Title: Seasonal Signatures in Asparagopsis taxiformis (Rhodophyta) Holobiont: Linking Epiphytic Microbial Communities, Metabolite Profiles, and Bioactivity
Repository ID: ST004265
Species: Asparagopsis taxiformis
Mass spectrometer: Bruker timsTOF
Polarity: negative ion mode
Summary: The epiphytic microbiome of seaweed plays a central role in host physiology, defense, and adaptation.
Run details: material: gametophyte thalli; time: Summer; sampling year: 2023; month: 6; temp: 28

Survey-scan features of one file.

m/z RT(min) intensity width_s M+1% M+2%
154.9473 0.30 2.0e3 15 - -
174.9923 0.30 1.7e3 7 - -
255.2327 0.31 1.6e3 12 - -
296.6877 0.42 6.4e3 12 - -
298.6856 0.42 5.3e3 12 - -
137.0094 0.44 6.5e3 9 - -
294.6892 0.44 4.3e3 12 - -
157.0135 0.47 3.2e3 9 - -
162.9617 0.50 7.6e3 10 - -
270.8261 0.50 7.0e3 7 - -
162.9806 0.50 7.0e3 7 - -
402.7680 0.50 7.0e3 7 - -
221.9234 0.50 6.2e3 7 - -
174.8808 0.50 6.1e3 9 - -
178.9321 0.50 5.6e3 9 - -
176.9003 0.50 5.5e3 7 - -
156.9280 0.50 5.3e3 7 - -
176.9596 0.50 5.3e3 7 - -
397.7881 0.50 5.1e3 7 - -
174.9022 0.50 5.1e3 12 - -
196.8895 0.50 5.0e3 7 - -
182.8856 0.50 4.5e3 7 - -
120.9697 0.50 4.1e3 7 - -
136.9245 0.50 3.2e3 7 - -
138.9225 0.50 2.7e3 11 - -
400.7702 0.53 7.6e3 7 - -
328.8310 0.53 7.5e3 7 - -
230.8309 0.53 7.5e3 31 - -
352.7506 0.53 7.1e3 7 - -
219.9253 0.53 6.8e3 7 - -
256.8264 0.53 6.7e3 7 - -
134.9671 0.53 6.5e3 9 - -
164.9196 0.53 6.2e3 7 - -
176.9191 0.53 5.6e3 9 - -
178.9173 0.53 5.4e3 9 - -
392.7247 0.53 5.4e3 7 - -
129.0558 0.53 5.2e3 7 - -
116.9286 0.53 4.6e3 7 - -
396.7184 0.53 4.5e3 7 - -
104.9749 0.53 4.4e3 7 - -
